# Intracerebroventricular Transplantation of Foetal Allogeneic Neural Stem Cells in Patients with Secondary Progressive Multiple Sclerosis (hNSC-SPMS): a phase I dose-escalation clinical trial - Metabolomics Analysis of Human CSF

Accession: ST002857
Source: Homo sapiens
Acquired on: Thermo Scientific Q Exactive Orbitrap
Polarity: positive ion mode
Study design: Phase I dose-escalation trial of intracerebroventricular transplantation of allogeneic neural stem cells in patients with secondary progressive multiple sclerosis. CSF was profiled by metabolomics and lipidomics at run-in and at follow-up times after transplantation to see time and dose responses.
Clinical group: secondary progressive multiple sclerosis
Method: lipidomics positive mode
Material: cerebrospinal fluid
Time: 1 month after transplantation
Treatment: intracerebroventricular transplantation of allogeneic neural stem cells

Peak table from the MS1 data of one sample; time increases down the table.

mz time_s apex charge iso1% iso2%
160.0169 287 7.2e4 - - -
279.1119 287 6.7e4 - - -
201.0974 287 6.7e4 - - -
176.9833 287 6.4e4 - - -
204.0902 287 6.2e4 - - -
235.2382 287 6.1e4 - - -
319.0177 287 5.5e4 - - -
179.0479 287 5.4e4 - - -
321.0803 287 5.4e4 - - -
237.0641 287 5.2e4 - - -
258.1381 287 5.2e4 - - -
261.1551 287 5.2e4 - - -
238.0613 287 5.2e4 - - -
247.1139 287 5.2e4 - - -
241.1229 287 5.0e4 - - -
285.0666 287 4.9e4 - - -
142.0349 287 4.8e4 - - -
195.0543 287 4.6e4 - - -
198.0804 287 4.6e4 - - -
337.0576 287 4.6e4 - - -
179.0766 287 4.5e4 - - -
201.1086 287 4.4e4 - - -
496.3402 287 4.4e4 - - -
217.0751 287 4.2e4 - - -
473.2653 287 3.9e4 - - -
222.0652 287 2.9e4 - - -
266.1449 287 2.8e4 - - -
222.0925 287 2.4e4 - - -
224.0980 287 1.5e4 - - -
165.0512 288 1.6e5 - - -
141.9836 288 1.6e5 - - -
178.0502 288 1.5e5 - - -
158.0119 288 1.4e5 - - -
181.0147 288 1.4e5 - - -
161.0145 288 1.3e5 - - -
220.0280 288 1.3e5 - - -
225.1086 288 1.3e5 - - -
241.0362 288 1.0e5 - - -
197.0222 288 9.9e4 - - -
155.9955 288 9.7e4 - - -
175.9855 288 8.6e4 - - -
180.0455 288 7.2e4 - - -
140.9958 288 7.1e4 - - -
183.0101 288 6.8e4 - - -
157.9748 288 6.7e4 - - -
216.0533 288 6.0e4 - - -
158.9726 288 5.7e4 - - -
160.0067 288 4.9e4 - - -
204.9938 288 4.5e4 - - -
182.0223 288 4.3e4 - - -
221.1600 288 4.1e4 - - -
261.1809 288 4.0e4 - - -
177.9810 288 3.3e4 - - -
202.1291 288 3.2e4 - - -
216.0280 288 2.9e4 - - -
284.3314 288 2.7e4 - - -
202.2280 288 2.6e4 - - -
217.0119 288 2.0e4 - - -
247.1668 289 1.1e5 - - -
175.0014 289 5.0e4 - - -
146.1653 289 4.5e4 - - -
257.9330 289 4.2e4 - - -
262.8884 289 3.2e4 - - -
281.9521 289 2.9e4 - - -
280.9545 290 5.3e4 - - -
154.1203 290 4.7e4 - - -
362.9577 290 2.9e4 - - -
233.1495 292 1.7e4 - - -
306.8521 292 1.3e4 - - -
598.2226 293 1.5e4 - - -
204.9133 293 1.4e4 - - -
152.1070 293 1.1e4 - - -
278.1795 294 1.5e4 - - -
